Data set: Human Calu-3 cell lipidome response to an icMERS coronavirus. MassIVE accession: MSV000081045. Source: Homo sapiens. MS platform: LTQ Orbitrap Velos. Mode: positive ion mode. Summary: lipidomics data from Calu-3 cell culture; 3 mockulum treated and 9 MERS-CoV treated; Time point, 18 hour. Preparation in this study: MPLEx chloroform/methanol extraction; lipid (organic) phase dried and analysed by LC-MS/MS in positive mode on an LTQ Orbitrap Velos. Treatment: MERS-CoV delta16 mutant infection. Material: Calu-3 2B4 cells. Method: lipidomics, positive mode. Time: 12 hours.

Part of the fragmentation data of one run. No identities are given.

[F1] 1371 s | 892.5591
-----
581.2437:1.00
525.1807:0.48
393.0867:0.24
256.2638:0.20
337.0240:0.15
469.1166:0.09
637.3076:0.08
239.0477:0.02
147.1167:0.02
-----

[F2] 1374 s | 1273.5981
-----
581.2436:1.00
525.1793:0.28
637.3053:0.25
393.0876:0.08
337.0243:0.04
469.1163:0.02
-----

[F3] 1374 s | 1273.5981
-----
637.3721:1.00
581.3235:0.43
525.2701:0.17
469.1978:0.03
638.0113:0.03
-----

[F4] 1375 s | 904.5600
-----
581.2435:1.00
637.3062:0.30
525.1804:0.22
393.0870:0.06
268.2638:0.03
337.0244:0.02
-----

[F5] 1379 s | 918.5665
-----
639.3932:1.00
638.4764:0.95
637.5274:0.32
582.3754:0.06
583.3602:0.05
280.2898:0.05
281.2572:0.05
640.1001:0.03
581.3595:0.02
-----

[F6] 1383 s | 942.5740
-----
581.2432:1.00
637.3058:0.31
525.1801:0.23
393.0868:0.06
337.0245:0.02
-----

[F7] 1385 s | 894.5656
-----
582.2461:1.00
583.2487:0.88
639.3120:0.84
638.3094:0.69
581.2435:0.35
493.1129:0.23
659.2874:0.23
637.3051:0.18
256.2637:0.16
257.2672:0.13
526.1840:0.11
527.1858:0.09
525.1791:0.06
660.2910:0.05
-----

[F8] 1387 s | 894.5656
-----
639.3980:1.00
638.4578:0.83
637.4769:0.24
583.3391:0.04
582.3618:0.04
659.3930:0.03
-----

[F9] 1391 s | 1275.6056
-----
638.3552:1.00
639.3525:0.66
637.3574:0.63
582.2886:0.42
581.2834:0.30
583.2952:0.23
525.2233:0.16
526.2204:0.16
527.2096:0.07
469.1907:0.04
470.1480:0.03
-----

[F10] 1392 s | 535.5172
-----
280.2352:1.00
268.2255:0.30
256.2370:0.14
263.2855:0.10
517.4509:0.09
519.2783:0.05
518.5345:0.05
245.1926:0.03
281.0611:0.03
503.1346:0.02
251.2021:0.02
-----

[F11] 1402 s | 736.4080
-----
637.4835:1.00
718.5311:0.71
676.6751:0.43
717.6440:0.34
719.5052:0.33
608.9139:0.31
692.5143:0.26
676.0723:0.25
651.9191:0.20
660.6691:0.20
432.2941:0.19
513.3926:0.19
536.3972:0.18
700.6097:0.18
-----

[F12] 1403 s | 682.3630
-----
581.2430:1.00
525.1797:0.26
637.3058:0.25
393.0861:0.08
337.0243:0.02
469.1165:0.02
-----

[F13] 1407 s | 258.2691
-----
87.9964:1.00
102.0275:0.81
103.0211:0.41
89.0487:0.40
116.0601:0.35
117.0297:0.26
187.1794:0.21
130.0601:0.19
201.2433:0.16
131.0654:0.15
144.0568:0.13
173.1223:0.12
159.1113:0.11
74.0983:0.11
-----

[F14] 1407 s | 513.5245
-----
257.2673:1.00
256.2636:0.59
258.2702:0.51
443.1624:0.05
93.9907:0.05
298.2005:0.04
-----

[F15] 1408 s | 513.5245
-----
257.2228:1.00
256.2360:0.55
258.2226:0.54
495.3308:0.03
-----

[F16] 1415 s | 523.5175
-----
184.0734:1.00
104.1069:0.29
506.3593:0.11
341.3027:0.02
258.1086:0.02
-----

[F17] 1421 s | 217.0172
-----
157.0664:1.00
199.1295:0.75
155.0409:0.26
173.1290:0.25
161.1153:0.25
119.0657:0.19
189.1056:0.18
147.0794:0.13
133.0586:0.13
200.0472:0.09
175.9532:0.08
111.0201:0.08
157.9374:0.06
149.0559:0.06
-----

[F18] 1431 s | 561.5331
-----
306.3625:1.00
543.5410:0.47
544.5269:0.35
289.2870:0.19
503.5041:0.18
256.2335:0.16
461.2907:0.15
352.3973:0.14
294.3350:0.14
501.2263:0.13
476.4367:0.13
271.2250:0.13
341.3871:0.12
517.2252:0.11
-----

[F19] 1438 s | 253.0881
-----
235.0804:1.00
194.9605:0.42
211.0920:0.39
236.1908:0.22
58.9923:0.21
193.0588:0.20
207.2004:0.20
217.1714:0.17
196.0174:0.12
151.0679:0.08
169.0785:0.08
177.0326:0.07
137.0165:0.06
210.1738:0.05
-----

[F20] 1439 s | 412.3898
-----
352.3985:1.00
394.4217:0.32
395.3595:0.15
218.0552:0.10
217.0176:0.07
354.4373:0.06
370.4427:0.05
301.2950:0.05
273.1246:0.04
327.0956:0.04
148.0112:0.03
367.4017:0.03
393.7361:0.03
377.4669:0.03
-----

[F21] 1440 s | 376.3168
-----
376.3194:1.00
375.3239:0.40
376.2605:0.30
376.1990:0.01
376.4186:0.01
376.1328:0.01
376.1548:0.01
376.4411:0.01
376.1783:0.01
376.4630:0.01
376.3937:0.01
-----

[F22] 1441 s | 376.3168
-----
130.9873:1.00
358.3476:0.53
112.9547:0.37
302.2280:0.31
359.3568:0.20
321.1090:0.20
293.2410:0.20
83.0711:0.13
253.2161:0.10
95.0668:0.08
97.1154:0.07
319.2438:0.07
320.1806:0.07
85.0957:0.06
-----

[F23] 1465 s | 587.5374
-----
306.3100:1.00
569.5601:0.43
282.3193:0.42
289.2542:0.23
570.5880:0.21
446.2467:0.16
529.7258:0.13
447.1776:0.13
527.5242:0.12
551.6046:0.10
305.3268:0.09
487.5346:0.09
271.3014:0.07
489.5072:0.06
-----

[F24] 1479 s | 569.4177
-----
288.1906:1.00
551.5219:0.14
428.4404:0.06
285.3316:0.04
509.3900:0.04
552.4412:0.03
550.7103:0.03
-----

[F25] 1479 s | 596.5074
-----
315.2345:1.00
350.2044:0.87
314.7361:0.54
282.2796:0.52
349.2077:0.41
263.2372:0.38
348.2121:0.35
280.2639:0.29
314.2354:0.28
348.1789:0.21
346.1880:0.17
347.1900:0.16
245.2265:0.16
283.2828:0.10
-----

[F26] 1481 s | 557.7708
-----
540.4354:1.00
539.3931:0.65
515.4059:0.30
497.4110:0.29
523.5453:0.21
522.6279:0.21
541.5377:0.15
411.3565:0.14
417.3055:0.14
277.1127:0.11
455.3034:0.11
483.3522:0.10
427.3262:0.10
505.3895:0.09
-----

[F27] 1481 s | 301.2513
-----
301.2528:1.00
161.1185:0.12
181.1302:0.04
170.1238:0.03
-----

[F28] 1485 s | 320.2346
-----
302.2914:1.00
303.3242:0.61
301.3364:0.51
263.3062:0.26
285.3191:0.24
264.2477:0.23
191.1123:0.22
246.1046:0.22
149.0565:0.20
109.0878:0.20
313.9904:0.19
135.1152:0.19
260.3006:0.19
165.2104:0.14
-----

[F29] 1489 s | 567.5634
-----
284.2887:1.00
283.3544:0.80
285.3003:0.64
549.5287:0.26
282.2255:0.24
286.3184:0.23
507.5174:0.18
495.4297:0.07
267.3091:0.06
449.4756:0.04
509.5653:0.04
550.4597:0.04
505.4077:0.04
493.4363:0.04
-----

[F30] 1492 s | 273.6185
-----
255.2543:1.00
227.2828:0.28
231.1375:0.23
256.2349:0.17
239.2173:0.17
213.2350:0.15
203.1963:0.14
252.1765:0.14
185.1031:0.10
127.0864:0.09
218.2252:0.08
133.0881:0.08
151.1949:0.08
167.0252:0.07
-----

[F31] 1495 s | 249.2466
-----
150.0957:1.00
136.0562:0.83
164.1773:0.71
178.1997:0.68
135.0257:0.55
149.0533:0.52
192.1064:0.42
165.1096:0.31
151.1000:0.30
152.1497:0.28
163.0745:0.27
121.0580:0.26
122.1318:0.26
137.0170:0.25
-----

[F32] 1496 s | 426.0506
-----
408.4011:1.00
407.3712:0.70
409.4605:0.19
353.3173:0.16
369.2521:0.14
366.2610:0.14
390.4344:0.12
313.2737:0.10
365.3021:0.10
367.3656:0.10
389.3984:0.08
391.3371:0.08
304.3293:0.07
198.2227:0.07
-----

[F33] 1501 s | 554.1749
-----
537.4601:1.00
536.4406:0.22
283.2237:0.20
284.2433:0.15
282.2792:0.11
271.2061:0.10
272.2946:0.09
270.2691:0.07
535.5977:0.05
369.3858:0.04
371.1474:0.03
493.3854:0.03
327.2183:0.03
449.4091:0.02
-----

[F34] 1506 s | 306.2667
-----
306.2644:1.00
279.9461:0.05
-----

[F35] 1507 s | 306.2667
-----
289.2965:1.00
134.9731:0.72
175.1046:0.66
288.2657:0.38
264.0949:0.36
176.1463:0.35
277.7905:0.32
217.0660:0.26
287.2774:0.24
151.0229:0.22
149.1147:0.20
248.2225:0.18
241.0717:0.17
152.0850:0.17
-----

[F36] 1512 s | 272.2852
-----
101.9993:1.00
88.0141:1.00
215.1942:0.56
116.0355:0.41
102.9995:0.40
252.2291:0.36
89.0216:0.36
187.1237:0.29
117.0652:0.27
130.0419:0.16
145.1250:0.15
159.0970:0.15
74.0591:0.14
71.0349:0.13
-----

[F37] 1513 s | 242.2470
-----
224.1855:1.00
225.1778:0.86
206.2021:0.41
182.1968:0.11
137.0469:0.09
184.1613:0.08
171.1622:0.07
200.2387:0.07
225.9830:0.07
136.0876:0.07
205.2163:0.06
157.1337:0.05
196.0301:0.05
100.0154:0.05
-----

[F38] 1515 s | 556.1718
-----
538.4714:1.00
539.5612:0.41
537.5074:0.26
513.3864:0.19
415.0851:0.13
495.5420:0.09
373.2268:0.09
547.2774:0.09
521.5594:0.07
311.3390:0.07
496.4565:0.06
499.4097:0.06
471.3468:0.05
522.6566:0.05
-----

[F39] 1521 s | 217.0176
-----
157.0569:1.00
199.2008:0.99
173.1214:0.69
155.0579:0.66
174.9545:0.38
115.0640:0.28
200.0850:0.25
107.1015:0.15
161.1247:0.13
147.1850:0.13
198.1694:0.12
128.9985:0.10
135.0805:0.08
176.0808:0.08
-----

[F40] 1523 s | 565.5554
-----
283.2729:1.00
284.2610:0.58
282.2705:0.53
266.2136:0.06
248.3027:0.03
267.2789:0.02
265.2486:0.02
-----

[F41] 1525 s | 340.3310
-----
322.3366:1.00
312.3366:0.32
323.2533:0.16
266.3070:0.08
310.3630:0.07
325.0285:0.07
298.2800:0.06
265.2758:0.06
248.3094:0.06
305.3581:0.05
281.2317:0.05
284.1923:0.04
242.2091:0.03
238.2262:0.03
-----

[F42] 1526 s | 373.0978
-----
357.0860:1.00
355.2686:0.40
268.3085:0.08
326.2820:0.06
283.2421:0.05
95.0151:0.03
97.0232:0.03
123.0652:0.02
109.0605:0.02
-----

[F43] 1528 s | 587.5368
-----
531.2632:1.00
532.2610:0.22
370.1738:0.12
574.9347:0.11
521.5786:0.10
356.1505:0.10
324.0850:0.10
125.9646:0.10
249.8813:0.10
139.8288:0.09
320.0016:0.09
210.8324:0.09
272.2643:0.09
300.6750:0.08
-----

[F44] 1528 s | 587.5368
-----
531.3239:1.00
569.3922:0.47
306.3014:0.29
570.4447:0.27
532.3185:0.27
530.5146:0.18
446.3187:0.15
529.5881:0.11
452.3205:0.09
305.2602:0.09
489.3535:0.09
528.4233:0.08
502.1800:0.08
527.4326:0.08
-----

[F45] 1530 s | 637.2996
-----
581.2418:1.00
525.1792:0.53
393.0870:0.28
337.0243:0.16
353.1882:0.11
469.1170:0.08
637.2950:0.06
356.2027:0.04
165.0315:0.03
147.1171:0.03
239.0470:0.02
320.2267:0.02
-----

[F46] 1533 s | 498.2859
-----
216.9857:1.00
480.4497:0.20
304.3585:0.14
326.3953:0.13
481.4251:0.10
438.4789:0.04
462.5653:0.04
441.4062:0.04
440.5022:0.03
437.3705:0.03
413.2961:0.02
338.2732:0.02
434.5070:0.02
-----

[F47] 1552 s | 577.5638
-----
296.2593:1.00
559.5394:0.35
560.5897:0.25
282.2742:0.17
517.3940:0.12
492.3081:0.08
297.0864:0.07
569.0185:0.07
308.2870:0.06
518.4514:0.06
265.2885:0.06
503.5207:0.05
541.4064:0.05
519.5908:0.04
-----

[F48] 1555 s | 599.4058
-----
220.1779:1.00
219.1745:0.86
221.1809:0.35
128.9532:0.03
-----

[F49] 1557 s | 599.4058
-----
220.1207:1.00
219.1118:0.81
221.1193:0.42
582.4418:0.17
581.7010:0.10
526.3831:0.06
525.1732:0.03
580.7833:0.03
539.5309:0.02
204.1638:0.02
-----

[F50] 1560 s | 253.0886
-----
235.2177:1.00
195.0274:0.64
211.0649:0.37
58.9570:0.33
193.1186:0.32
236.2154:0.30
217.2266:0.22
207.2538:0.15
196.1956:0.13
138.1653:0.08
151.1530:0.07
135.0574:0.07
197.2506:0.06
137.1533:0.06
-----

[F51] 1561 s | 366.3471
-----
348.2981:1.00
349.3814:0.37
324.3978:0.14
226.2608:0.12
296.3581:0.11
308.3763:0.10
240.1916:0.09
282.2756:0.07
331.3310:0.06
338.2800:0.06
123.0693:0.05
192.1840:0.05
334.3716:0.05
293.2767:0.05
-----

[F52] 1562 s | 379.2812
-----
361.3570:1.00
319.3677:0.16
320.3044:0.13
343.3640:0.10
370.9130:0.08
323.3399:0.07
362.4453:0.07
335.2706:0.06
333.4104:0.06
305.3237:0.06
291.2050:0.06
137.0974:0.05
267.3125:0.05
239.2403:0.04
-----

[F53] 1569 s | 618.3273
-----
128.9534:1.00
506.4071:0.62
326.2410:0.38
184.0748:0.29
589.4236:0.26
474.1479:0.26
551.8085:0.25
95.1315:0.24
256.7436:0.24
419.9799:0.23
129.9026:0.23
612.6736:0.22
489.4235:0.22
138.8669:0.21
-----

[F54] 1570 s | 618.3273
-----
600.6287:1.00
533.3097:0.65
506.5614:0.51
326.2815:0.28
558.4315:0.24
599.5955:0.23
560.4468:0.21
601.5174:0.21
583.4658:0.20
505.6619:0.19
351.3248:0.16
582.5416:0.16
336.2561:0.14
463.4692:0.14
-----

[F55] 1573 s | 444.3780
-----
311.3605:1.00
426.4460:0.39
176.9849:0.34
427.4651:0.33
384.2988:0.17
425.4688:0.10
409.2874:0.07
399.3542:0.06
388.4086:0.06
400.3325:0.05
359.2689:0.04
370.3145:0.04
360.3185:0.04
365.3606:0.04
-----

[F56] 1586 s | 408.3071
-----
250.1497:1.00
221.1436:0.95
266.1299:0.82
362.3398:0.65
390.3917:0.23
249.1552:0.22
220.1475:0.16
391.4450:0.16
248.1209:0.13
348.2440:0.12
222.2488:0.11
267.1968:0.09
406.3358:0.06
326.3698:0.06
-----

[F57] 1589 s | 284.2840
-----
266.2292:1.00
248.2019:0.59
267.1975:0.30
249.2112:0.17
247.2369:0.04
199.1265:0.03
213.1485:0.03
164.0627:0.03
227.1775:0.03
150.1483:0.03
185.1031:0.03
152.0538:0.02
171.0954:0.02
178.0994:0.02
-----

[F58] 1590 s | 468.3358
-----
296.3224:1.00
294.3158:0.56
295.3191:0.55
314.3326:0.45
450.3250:0.33
468.3354:0.27
313.3298:0.22
312.3265:0.19
394.2980:0.17
393.2975:0.06
164.9196:0.04
449.3209:0.04
392.2957:0.03
-----

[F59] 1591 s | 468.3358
-----
449.3657:1.00
450.3138:0.68
313.3234:0.24
314.3152:0.11
312.3472:0.07
425.3022:0.05
448.4141:0.04
295.2762:0.03
-----

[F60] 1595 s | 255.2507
-----
238.1582:1.00
237.1685:0.95
220.1686:0.65
219.1521:0.47
149.0580:0.05
184.1623:0.05
128.0589:0.05
109.0465:0.05
163.0783:0.05
142.0578:0.05
150.1298:0.04
156.0451:0.04
135.0508:0.04
95.0962:0.04
-----

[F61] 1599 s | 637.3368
-----
353.1883:1.00
637.3429:0.97
581.2864:0.89
525.2262:0.23
581.2134:0.15
165.0315:0.13
297.1255:0.12
525.1603:0.09
241.0631:0.07
393.0872:0.06
229.0994:0.03
337.0243:0.02
239.0838:0.02
-----

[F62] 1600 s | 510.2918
-----
449.2403:1.00
167.9799:0.42
104.1069:0.24
510.2927:0.21
184.0735:0.08
467.2507:0.06
124.9376:0.04
125.0000:0.03
185.9903:0.02
-----

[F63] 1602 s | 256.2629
-----
102.0888:1.00
88.1133:0.88
116.0573:0.34
240.2448:0.20
215.2226:0.19
158.1844:0.16
201.1644:0.15
221.2028:0.14
130.1618:0.14
200.1517:0.11
144.1521:0.11
171.9843:0.10
214.2149:0.10
74.0519:0.10
-----

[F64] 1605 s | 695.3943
-----
637.3417:1.00
581.2791:0.32
353.1878:0.14
695.3926:0.11
525.2155:0.04
128.9540:0.03
-----

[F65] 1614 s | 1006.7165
-----
277.1844:1.00
295.1940:0.78
641.5058:0.64
291.1420:0.51
535.4755:0.44
645.5233:0.41
351.3154:0.41
659.5253:0.37
627.6323:0.37
365.3712:0.34
623.5895:0.34
515.4103:0.31
333.2282:0.30
989.7975:0.29
-----

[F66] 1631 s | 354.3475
-----
336.3430:1.00
102.9881:0.80
337.2747:0.66
175.0429:0.47
319.3237:0.35
266.9866:0.11
318.3657:0.09
308.3438:0.06
291.3192:0.04
294.2195:0.04
296.3086:0.03
310.1632:0.03
309.2752:0.03
123.0790:0.03
-----

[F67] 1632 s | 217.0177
-----
157.0587:1.00
199.1399:0.77
175.1374:0.47
173.1199:0.36
154.9658:0.33
189.1099:0.15
129.0425:0.12
115.0262:0.11
133.0436:0.11
157.9539:0.10
111.0492:0.06
174.1205:0.06
200.0755:0.05
161.0839:0.05
-----

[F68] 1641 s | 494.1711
-----
475.3863:1.00
476.4912:0.90
477.5067:0.19
431.3371:0.12
338.3953:0.12
255.2338:0.09
433.7037:0.08
436.3932:0.07
353.3262:0.06
394.1199:0.06
449.5403:0.05
321.3388:0.05
467.7102:0.05
409.2056:0.04
-----

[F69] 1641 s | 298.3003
-----
281.2745:1.00
263.2652:0.76
280.2995:0.27
111.1173:0.17
-----

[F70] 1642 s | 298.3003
-----
281.3045:1.00
263.2961:0.55
280.3029:0.26
262.2791:0.14
261.2746:0.05
185.1444:0.03
242.2592:0.03
171.1305:0.03
199.1854:0.02
165.1172:0.02
227.2026:0.02
213.2035:0.02
97.1013:0.02
-----

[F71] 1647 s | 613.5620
-----
596.5098:1.00
502.4011:0.39
595.6488:0.19
475.4054:0.13
356.1516:0.09
529.1258:0.09
528.0775:0.09
597.5538:0.07
357.1867:0.07
358.1916:0.06
571.2748:0.06
501.4255:0.05
552.5432:0.05
577.4872:0.05
-----

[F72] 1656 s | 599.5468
-----
581.5415:1.00
582.5032:0.47
515.1777:0.44
523.1591:0.32
353.2588:0.29
539.2778:0.28
563.4365:0.28
541.5477:0.27
555.3995:0.26
514.1641:0.21
213.2274:0.20
487.3952:0.18
540.7136:0.17
405.3035:0.17
-----

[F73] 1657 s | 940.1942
-----
566.1843:1.00
584.1587:0.37
340.0717:0.15
922.7463:0.07
923.4368:0.05
921.6227:0.04
854.7477:0.04
548.2573:0.04
679.8439:0.03
853.7244:0.03
895.4283:0.03
538.2020:0.03
659.3983:0.02
680.5851:0.02
-----

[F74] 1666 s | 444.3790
-----
426.4677:1.00
427.3844:0.25
311.3884:0.15
388.3276:0.15
325.3605:0.11
387.4148:0.07
384.3157:0.06
360.0775:0.06
408.4730:0.04
416.4657:0.04
400.2832:0.04
385.3730:0.04
340.4084:0.04
315.3160:0.04
-----

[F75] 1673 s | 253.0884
-----
235.1642:1.00
195.0676:0.56
211.0131:0.39
193.0245:0.29
196.1775:0.23
236.2430:0.18
217.2704:0.18
137.0570:0.11
151.1189:0.10
177.1592:0.09
218.2406:0.09
207.1968:0.08
197.1475:0.07
189.0917:0.06
-----

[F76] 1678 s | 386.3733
-----
368.3891:1.00
128.9535:0.12
325.3290:0.08
350.3817:0.06
257.7753:0.04
95.0854:0.04
172.9456:0.04
217.1234:0.04
-----

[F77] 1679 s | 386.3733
-----
368.4149:1.00
369.3168:0.19
304.3231:0.08
350.3896:0.06
288.3225:0.03
-----

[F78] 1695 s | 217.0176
-----
156.9865:1.00
155.0281:0.42
172.9861:0.36
199.0767:0.23
176.0332:0.19
175.1190:0.14
158.1112:0.10
155.9869:0.08
133.0556:0.07
114.9845:0.07
128.9404:0.06
189.1765:0.06
160.8163:0.04
109.0217:0.03
-----

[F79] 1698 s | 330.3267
-----
312.3282:1.00
313.2946:0.96
311.3295:0.20
270.2333:0.12
272.2393:0.03
-----

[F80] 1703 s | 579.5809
-----
284.2949:1.00
184.0734:0.39
296.2955:0.17
128.9538:0.12
266.9909:0.05
95.0852:0.05
295.2807:0.04
486.6599:0.04
531.1329:0.04
141.0966:0.03
317.0365:0.03
515.1735:0.03
101.9295:0.03
245.8918:0.03
-----

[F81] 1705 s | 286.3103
-----
268.2814:1.00
269.1789:0.21
226.1595:0.09
102.0628:0.06
88.0761:0.06
229.1909:0.05
251.2386:0.04
250.1903:0.03
242.2296:0.03
215.2137:0.03
227.2347:0.03
201.2415:0.03
150.0869:0.02
105.0674:0.02
-----

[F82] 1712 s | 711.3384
-----
653.3699:1.00
369.2248:0.25
693.5508:0.18
651.1427:0.11
655.5966:0.10
652.4399:0.08
666.7914:0.08
626.1390:0.07
597.2039:0.07
630.5923:0.06
627.1115:0.06
692.7985:0.06
613.7313:0.05
694.6968:0.05
-----

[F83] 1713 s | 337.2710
-----
319.2645:1.00
307.2868:0.66
281.2713:0.23
301.2626:0.17
109.1217:0.13
291.3252:0.12
123.0165:0.10
151.1557:0.10
225.2291:0.09
137.1826:0.08
95.0650:0.08
249.1623:0.08
320.1775:0.07
295.3123:0.07
-----

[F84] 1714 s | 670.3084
-----
653.3391:1.00
614.3696:0.16
652.5700:0.14
480.3472:0.04
613.6055:0.03
558.3030:0.03
612.4486:0.02
651.5340:0.02
654.2825:0.02
635.4615:0.02
-----

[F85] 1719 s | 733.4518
-----
184.0592:1.00
716.5359:0.82
698.5455:0.69
715.6135:0.53
648.2673:0.26
673.5338:0.23
690.3822:0.18
675.5013:0.16
635.6472:0.12
671.7114:0.11
629.5598:0.11
651.5106:0.11
691.4492:0.10
185.0680:0.09
-----

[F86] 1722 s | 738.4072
-----
548.3087:1.00
549.3282:0.17
532.3716:0.05
720.5781:0.04
213.1754:0.04
530.3007:0.02
-----

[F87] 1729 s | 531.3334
-----
513.4467:1.00
473.4466:0.26
512.5786:0.26
471.3107:0.17
446.1296:0.13
514.4272:0.12
122.9757:0.11
217.0129:0.11
449.2929:0.10
522.6088:0.09
446.8657:0.08
121.9382:0.08
472.4491:0.08
307.2262:0.07
-----

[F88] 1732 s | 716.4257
-----
410.1799:1.00
207.0990:0.36
548.3152:0.26
660.3054:0.22
191.0923:0.12
604.3893:0.10
698.5563:0.09
285.1398:0.07
508.4226:0.05
699.5233:0.04
466.1052:0.04
631.2573:0.03
184.0955:0.03
642.4797:0.03
-----

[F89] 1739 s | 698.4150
-----
642.3472:1.00
508.2890:0.31
452.2418:0.29
586.3039:0.16
191.0313:0.08
681.5987:0.05
680.6234:0.05
600.5698:0.04
318.2044:0.03
613.9679:0.02
-----

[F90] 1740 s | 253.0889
-----
235.1013:1.00
195.0541:0.45
211.0319:0.44
193.0891:0.27
217.1804:0.19
207.1727:0.18
236.1900:0.17
59.0682:0.13
196.2016:0.12
153.1482:0.09
138.1415:0.09
150.9528:0.09
137.1102:0.08
169.0395:0.05
-----

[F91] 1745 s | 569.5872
-----
285.2982:1.00
286.3014:0.54
284.2952:0.53
128.9535:0.08
164.9210:0.06
206.9772:0.04
331.1319:0.04
551.2986:0.03
475.1739:0.03
545.3115:0.03
542.9698:0.03
193.8086:0.03
413.2070:0.03
-----
